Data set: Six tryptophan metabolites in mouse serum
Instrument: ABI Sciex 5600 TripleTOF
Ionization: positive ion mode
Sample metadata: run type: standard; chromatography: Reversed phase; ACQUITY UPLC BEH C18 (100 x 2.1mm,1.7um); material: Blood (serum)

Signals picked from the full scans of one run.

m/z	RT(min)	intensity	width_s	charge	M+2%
390.1404	15.24	1.6e2	16	-	-
843.4486	15.28	1.1e3	21	-	-
118.0865	15.28	4.4e2	21	-	-
854.6351	15.33	1.0e3	34	-	-
98.9614	15.33	7.6e2	18	-	-
814.6778	15.33	6.7e2	28	-	-
186.2203	15.33	3.8e2	18	-	-
388.6662	15.33	3.5e2	31	-	-
385.3375	15.33	3.4e2	36	-	-
816.5850	15.37	1.2e3	18	-	-
243.8828	15.37	1.0e3	18	-	-
858.6059	15.37	9.8e2	21	-	-
792.5991	15.37	9.4e2	21	-	-
383.9760	15.37	3.8e2	49	-	-
340.1655	15.41	5.1e2	18	-	-
839.6224	15.45	1.2e3	28	-	-
447.2618	15.45	9.3e2	13	-	-
78.9978	15.45	4.4e2	23	-	-
424.2668	15.50	8.6e2	28	-	-
404.7867	15.54	1.1e3	60	-	-
811.7086	15.54	8.9e2	39	-	-
831.5489	15.54	5.1e2	16	-	-
228.1943	15.54	4.4e2	10	-	-
115.9629	15.54	4.4e2	21	-	-
822.0873	15.58	1.1e3	34	2	-
126.9606	15.58	1.1e3	18	-	-
910.5229	15.58	8.3e2	21	-	-
341.1830	15.58	8.2e2	21	-	-
243.8855	15.58	6.0e2	16	-	-
485.2377	15.63	9.5e2	18	-	-
508.3670	15.63	7.9e2	26	-	-
387.5745	15.63	4.8e2	26	-	-
750.5962	15.67	7.2e2	21	-	-
907.5716	15.71	9.9e2	31	-	-
743.5360	15.71	8.2e2	23	-	-
798.5447	15.71	6.4e2	21	-	-
117.9579	15.71	3.3e2	39	-	-
908.5190	15.76	9.8e2	26	-	-
783.6154	15.76	7.6e2	16	-	-
678.4685	15.76	7.1e2	16	-	-
99.9681	15.76	6.8e2	16	-	-
213.1105	15.76	6.3e2	36	-	-
184.9892	15.76	5.5e2	13	-	-
849.5588	15.80	1.2e3	26	-	-
828.5610	15.80	1.0e3	26	-	-
363.3087	15.80	6.6e2	13	-	-
384.3259	15.89	9.6e2	31	-	-
339.1618	15.89	9.0e2	34	-	-
338.1721	15.89	5.9e2	18	-	-
737.5758	15.93	8.5e2	18	-	-
387.5789	15.93	8.2e2	18	-	-
90.5065	15.93	5.4e2	31	-	-
124.0861	15.97	1.1e3	10	-	-
780.5908	15.97	8.1e2	18	-	-
793.0515	16.06	1.2e3	18	-	-
834.0772	16.06	1.2e3	16	-	-
745.5603	16.06	1.0e3	13	-	-
788.6836	16.06	9.3e2	16	-	-
425.7810	16.06	7.2e2	16	-	-
118.0864	16.06	4.3e2	13	-	-
882.4945	16.10	5.6e2	39	-	-
184.9850	16.10	4.1e2	28	-	-
406.3361	16.23	1.1e3	26	-	-
888.5158	16.23	8.0e2	18	-	-
228.1958	16.23	7.1e2	28	-	-
385.1674	16.23	7.0e2	13	-	-
828.5588	16.27	1.0e3	23	-	-
391.7807	16.27	9.9e2	10	-	-
432.2694	16.27	5.0e2	18	-	-
98.9610	16.36	9.9e2	13	-	-
443.3341	16.36	9.5e2	8	-	-
770.5603	16.36	7.5e2	18	-	-
747.5625	16.36	7.2e2	23	-	-
798.6412	16.36	5.1e2	16	-	-
100.9561	16.36	4.4e2	31	-	-
815.6288	16.40	1.1e3	21	-	-
822.5555	16.40	9.4e2	16	-	-
433.2566	16.40	6.0e2	28	-	-
115.9629	16.40	5.9e2	10	-	-
791.6029	16.40	4.9e2	23	-	-
861.6237	16.45	1.1e3	18	-	-
397.8346	16.45	1.1e3	16	-	-
893.9307	16.45	1.1e3	21	-	-
408.2583	16.45	5.0e2	26	-	-
97.9992	16.45	3.9e2	26	-	-
823.5931	16.49	1.2e3	18	-	-
852.6089	16.49	8.0e2	26	-	-
446.7614	16.49	6.2e2	28	-	-
85.9402	16.49	4.2e2	60	-	-
387.5669	16.49	4.1e2	23	-	-
909.5074	16.53	1.1e3	39	-	-
441.2125	16.53	1.1e3	23	-	-
409.2571	16.53	1.0e3	26	-	-
818.0846	16.53	9.5e2	23	-	-
724.5245	16.53	9.5e2	34	-	-
833.0845	16.53	9.0e2	16	-	-
750.6006	16.53	6.8e2	21	-	-
859.5975	16.58	1.1e3	39	-	-
776.6233	16.58	4.6e2	31	-	-
250.1763	16.58	3.8e2	18	-	-
848.5574	16.62	1.2e3	21	1	102
889.5223	16.62	1.0e3	21	-	-
814.6881	16.62	7.8e2	16	-	-
627.5332	16.66	1.2e3	34	-	-
921.2660	16.66	7.2e2	18	-	-
508.3674	16.71	1.0e3	21	-	-
864.5283	16.71	9.3e2	34	-	-
362.1709	16.71	5.1e2	21	-	-
833.6406	16.75	1.1e3	23	-	-
407.2586	16.75	1.1e3	39	-	-
126.9608	16.75	8.3e2	65	-	-
391.7821	16.75	8.0e2	21	-	-
397.8357	16.79	1.2e3	39	-	-
384.3278	16.79	4.4e2	31	-	-
743.5331	16.84	1.2e3	18	-	-
394.3536	16.84	1.1e3	18	-	-
771.5999	16.88	1.2e3	18	-	-
526.4339	16.88	1.1e3	28	-	-
770.5565	16.88	9.4e2	13	-	-
406.8399	16.88	8.6e2	41	-	-
341.3038	16.88	7.5e2	21	-	-
817.8395	16.88	6.8e2	23	-	-
813.6842	16.92	1.2e3	13	-	-
906.5693	16.92	1.0e3	10	-	-
818.0656	16.92	9.8e2	52	-	-
791.5780	16.92	7.0e2	23	-	-
792.5967	16.97	8.2e2	16	-	-
745.5509	16.97	8.1e2	47	-	-
391.2843	16.97	6.9e2	26	-	-
355.2768	17.01	1.1e3	18	-	-
377.3258	17.01	9.9e2	21	-	-
213.1107	17.01	6.5e2	23	-	-
184.0724	17.05	1.1e3	26	-	-
813.0435	17.05	9.3e2	21	-	-
338.3420	17.05	6.0e2	28	-	-
758.2032	17.05	6.0e2	21	-	-
816.6200	17.10	1.2e3	18	-	-
408.2515	17.10	1.2e3	16	-	-
742.4320	17.10	8.3e2	39	-	-
734.6323	17.10	5.9e2	18	-	-
408.7556	17.18	1.2e3	34	-	-
243.8824	17.18	6.7e2	31	-	-
793.5902	17.18	6.4e2	16	-	-
805.0638	17.22	1.1e3	52	-	-
409.7599	17.22	1.0e3	16	-	-
764.5161	17.22	9.7e2	18	-	-
340.1863	17.22	7.1e2	21	-	-
128.9589	17.22	4.8e2	23	-	-
432.7595	17.27	1.2e3	54	-	-
400.7747	17.27	1.0e3	31	-	-
423.7623	17.27	9.6e2	26	-	-
404.7885	17.27	6.1e2	23	-	-
805.9959	17.27	4.7e2	21	-	-
783.0857	17.31	1.1e3	60	-	-
143.9575	17.31	1.1e3	39	-	-
751.5410	17.31	1.0e3	39	-	-
839.6353	17.31	1.0e3	23	-	-
213.1083	17.31	8.5e2	16	-	-
864.5223	17.31	8.1e2	36	-	-
784.6653	17.31	7.3e2	31	-	-
85.9405	17.31	5.3e2	36	-	-
411.7713	17.35	9.2e2	16	-	-
409.2565	17.35	6.7e2	31	-	-
362.1708	17.35	4.9e2	34	-	-
60.0443	17.35	4.8e2	132	-	-
838.0458	17.44	1.2e3	23	-	-
809.0266	17.44	1.2e3	16	-	-
867.5302	17.44	8.6e2	18	-	-
749.5860	17.44	8.0e2	23	-	-
807.0586	17.44	7.9e2	16	-	-
835.5459	17.44	7.6e2	23	-	-
339.1608	17.48	6.1e2	31	-	-
826.0429	17.53	1.1e3	28	-	-
406.3352	17.53	9.7e2	13	-	-
846.6303	17.53	9.2e2	23	-	-
829.0657	17.53	8.6e2	16	2	-
908.5135	17.53	6.7e2	16	-	-
423.7696	17.57	1.1e3	34	-	-
726.5497	17.57	7.5e2	13	-	-
408.2595	17.57	6.3e2	41	-	-
816.5707	17.70	1.1e3	16	2	-
766.5314	17.70	9.7e2	34	-	-
863.5163	17.70	8.9e2	41	-	-
84.9940	17.70	6.8e2	54	-	-
786.7108	17.74	7.1e2	23	-	-
832.9385	17.74	7.0e2	13	-	-
798.5441	17.74	6.0e2	16	-	-
789.5415	17.79	1.1e3	16	-	-
805.5792	17.79	9.3e2	41	-	-
397.8330	17.79	8.4e2	21	-	-
750.5948	17.79	6.3e2	26	-	-
118.0866	17.79	5.8e2	44	-	-
69.9928	17.79	5.0e2	67	-	-
850.5827	17.83	1.1e3	8	-	-
627.5306	17.83	1.1e3	34	-	-
816.8271	17.83	9.0e2	13	-	-
409.2622	17.83	8.5e2	23	-	-
425.7775	17.83	5.8e2	16	-	-
784.0736	17.87	1.2e3	23	-	-
228.1951	17.87	5.5e2	23	-	-
867.5472	17.87	4.9e2	18	-	-
100.9558	17.87	4.7e2	31	-	-
445.7629	17.92	1.1e3	47	-	-
789.0454	17.92	9.3e2	18	1	-
432.7635	17.92	8.0e2	16	-	-
806.6127	17.92	7.9e2	18	-	-
391.7786	17.92	6.1e2	18	-	-
865.5239	17.96	1.2e3	36	-	-
384.2509	17.96	5.1e2	28	-	-
213.1097	18.00	5.7e2	31	-	-
365.1797	18.00	4.3e2	21	-	-
682.3597	18.04	1.1e3	16	-	-
791.5717	18.04	9.9e2	34	-	-
830.0746	18.04	9.6e2	13	-	-
882.4920	18.04	7.7e2	18	-	-
339.1582	18.04	5.1e2	18	-	-
844.5666	18.09	1.1e3	18	-	-
638.3149	18.09	1.1e3	16	-	-
842.6028	18.13	1.1e3	26	-	-
831.9503	18.13	9.8e2	23	-	-
384.3297	18.13	7.0e2	21	-	-
182.9599	18.13	4.1e2	23	-	-
774.5466	18.17	1.0e3	31	-	-
603.5340	18.17	9.8e2	23	-	-
353.1627	18.17	8.5e2	21	-	-
760.6767	18.17	7.6e2	28	-	-
752.5549	18.17	6.2e2	26	-	-
195.1005	18.17	3.4e2	18	-	-
128.1075	18.17	2.4e2	18	-	-
435.2625	18.22	1.1e3	18	-	-
436.7779	18.22	1.1e3	13	-	-
775.5427	18.22	1.1e3	34	-	-
721.5905	18.22	9.4e2	44	-	-
786.5237	18.22	9.2e2	23	-	-
858.5780	18.22	8.6e2	49	-	-
407.7552	18.22	8.6e2	18	-	-
184.0733	18.22	6.8e2	16	-	-
446.2688	18.22	6.0e2	23	-	-
313.2727	18.22	5.8e2	18	-	-
250.1750	18.22	3.7e2	23	-	-
409.2531	18.26	1.1e3	16	-	-
446.7653	18.26	1.0e3	13	-	-
577.5152	18.26	6.6e2	23	-	-
363.1607	18.26	6.0e2	26	-	-
750.5573	18.30	9.4e2	18	-	-
589.4238	18.30	9.3e2	18	-	-
788.6903	18.30	8.6e2	21	-	-
794.5679	18.30	8.6e2	26	-	-
353.1573	18.30	7.9e2	16	-	-
424.2651	18.30	4.7e2	13	-	-
545.3964	18.30	3.7e2	16	-	-
858.6052	18.35	1.1e3	54	-	-
413.2844	18.35	1.1e3	26	-	-
508.3619	18.35	5.6e2	26	-	-
830.0780	18.39	7.1e2	18	-	-
413.3256	18.43	1.2e3	31	-	-
158.9602	18.43	6.8e2	36	-	-
824.5449	18.43	5.5e2	31	-	-
124.0864	18.48	8.0e2	34	-	-
446.2593	18.48	5.4e2	16	-	-
843.5712	18.48	5.2e2	23	-	-
815.5995	18.48	4.2e2	18	-	-
808.0382	18.52	1.2e3	23	1	-
399.3049	18.52	9.1e2	26	-	-
822.6402	18.52	8.5e2	34	-	-
822.0626	18.52	3.5e2	16	-	-
409.7561	18.56	8.9e2	18	-	-
70.9908	18.56	3.5e2	18	-	-
792.5902	18.61	1.1e3	26	-	-
824.6307	18.61	9.3e2	18	-	-
243.8838	18.61	5.2e2	16	-	-
118.0862	18.61	3.1e2	28	-	-
851.0529	18.65	8.0e2	18	-	-
443.3349	18.69	8.5e2	21	-	-
228.1926	18.69	4.7e2	21	-	-
184.0724	18.74	1.2e3	28	-	-
767.5418	18.74	1.1e3	18	-	-
908.5121	18.74	1.1e3	21	-	-
849.6207	18.74	1.1e3	13	-	-
900.5671	18.74	1.0e3	31	-	-
775.5790	18.74	1.0e3	21	-	-
421.2652	18.74	9.8e2	26	-	-
384.3246	18.74	9.7e2	39	-	-
808.0467	18.74	9.0e2	21	-	-
793.5425	18.74	8.3e2	39	-	-
831.5725	18.74	6.4e2	16	-	-
864.5125	18.74	5.4e2	18	-	-
217.1044	18.74	3.0e2	21	-	-
341.1811	18.78	9.6e2	21	-	-
436.7821	18.78	8.6e2	34	-	-
445.7616	18.78	7.0e2	28	-	-
108.0799	18.78	5.4e2	88	-	-
78.9996	18.78	5.0e2	41	-	-
434.7965	18.78	4.5e2	34	-	-
90.5067	18.78	4.3e2	16	-	-
99.9682	18.78	3.9e2	10	-	-
807.6140	18.82	1.2e3	21	-	-
868.7078	18.82	1.0e3	23	-	-
432.7664	18.82	9.1e2	10	-	-
319.1643	18.82	6.6e2	16	-	-
860.5531	18.82	4.6e2	26	-	-
822.5652	18.86	8.4e2	21	-	-
819.0824	18.86	7.2e2	23	-	-
840.6088	18.86	4.9e2	23	-	-
100.9561	18.86	3.5e2	28	-	-
871.8791	18.91	1.1e3	28	-	-
748.6127	18.91	1.0e3	16	-	-
406.8382	18.91	5.0e2	16	-	-
822.6299	18.95	1.2e3	26	-	-
793.5778	18.95	1.1e3	23	-	-
757.5546	18.95	1.1e3	28	-	-
577.5178	18.95	1.1e3	31	-	-
725.5292	18.95	1.1e3	16	-	-
851.5700	18.99	1.2e3	28	-	-
767.5664	18.99	1.0e3	13	-	-
794.5588	18.99	8.7e2	34	-	-
397.1874	18.99	7.0e2	18	-	-
878.4973	18.99	5.2e2	18	-	-
777.5765	19.04	1.1e3	21	-	-
770.5749	19.04	9.1e2	13	-	-
843.5366	19.04	7.7e2	34	-	-
457.3437	19.04	6.6e2	10	-	-
397.1805	19.04	6.2e2	31	-	-
266.1738	19.04	5.0e2	21	-	-
116.0711	19.04	3.6e2	26	-	-
807.9971	19.08	9.5e2	21	-	-
417.2927	19.08	7.0e2	23	2	-
718.5714	19.08	6.5e2	16	-	-
228.1947	19.08	3.7e2	18	-	-
138.9777	19.08	2.1e2	26	-	-
824.5667	19.12	1.2e3	16	-	-
831.9608	19.12	1.1e3	10	-	-
404.7899	19.12	1.0e3	34	-	-
882.5023	19.12	9.1e2	26	-	-
437.2778	19.12	7.1e2	36	-	-
797.0771	19.17	9.7e2	21	-	-
309.1307	19.17	8.1e2	18	-	-
432.2636	19.17	7.5e2	21	-	-
764.6086	19.17	7.2e2	10	-	-
406.3398	19.17	6.3e2	16	-	-
842.9777	19.17	4.9e2	10	-	-
103.9547	19.17	3.5e2	23	-	-
213.1100	19.21	7.2e2	41	-	-
261.1314	19.21	4.8e2	16	-	-
236.1658	19.21	2.4e2	18	-	-
524.3705	19.25	6.8e2	10	-	-
429.2655	19.25	5.4e2	23	-	-
462.7379	19.25	4.3e2	13	-	-
957.5098	19.25	3.8e2	10	-	-
927.5249	19.25	2.9e2	16	-	-
407.7542	19.25	2.8e2	8	-	-
144.9806	19.25	2.7e2	8	-	-
119.0872	19.30	1.2e2	21	-	-
245.8795	19.34	1.4e2	21	-	-
243.8841	19.43	3.9e2	21	-	-
290.8600	19.43	3.0e2	13	-	-
173.0784	19.43	1.7e2	16	-	-
53.8438	19.43	5.5e1	10	-	-
353.8335	19.47	2.7e2	13	-	-
312.8064	19.47	2.5e2	16	-	-
286.8818	19.47	1.6e2	13	-	-
212.8812	19.51	7.9e2	18	-	-
253.9076	19.51	5.3e2	21	-	-
213.8875	19.51	4.4e2	26	-	-
331.8849	19.51	3.1e2	18	-	-
429.7367	19.51	2.9e2	26	-	-
245.8549	19.51	2.2e2	18	-	-
341.8088	19.51	1.4e2	13	-	-
402.8069	19.51	1.4e2	18	-	-
403.8089	19.51	1.4e2	10	-	-
189.8646	19.51	1.1e2	16	-	-
214.8858	19.51	1.1e2	13	-	-
370.8354	19.56	8.8e2	16	1	-
283.8269	19.56	3.7e2	18	-	-
329.8083	19.56	3.1e2	23	-	-
285.8239	19.56	3.0e2	18	-	-
365.7852	19.56	2.0e2	21	-	-
330.8120	19.56	1.9e2	21	-	-
451.7148	19.60	2.2e2	10	-	-
508.7130	19.60	2.1e2	16	-	-
477.7161	19.60	1.8e2	18	-	-
594.6446	19.60	1.3e2	18	-	-
441.7616	19.64	3.0e2	18	-	-
484.6870	19.64	2.6e2	16	-	-
118.9365	19.64	1.9e2	13	-	-
596.6349	19.64	1.8e2	10	-	-
423.7933	19.64	1.8e2	16	-	-
132.9633	19.64	1.7e2	18	-	-
247.8925	19.64	1.3e2	13	-	-
479.7108	19.68	3.4e2	18	-	-
246.3693	19.68	2.0e2	10	-	-
573.8500	19.68	1.7e2	13	-	-
350.7784	19.68	1.2e2	21	-	-
304.8351	19.73	2.2e2	18	-	-
351.7899	19.73	2.0e2	18	-	-
359.2042	19.73	1.9e2	21	-	-
512.8230	19.73	1.7e2	13	-	-
155.0023	19.73	1.4e2	16	-	-
371.3162	19.73	1.1e2	21	-	-
184.9590	19.73	9.7e1	28	-	-
274.8591	19.77	1.9e2	16	-	-
392.8169	19.77	1.8e2	21	-	-
465.7887	19.77	9.9e1	26	-	-
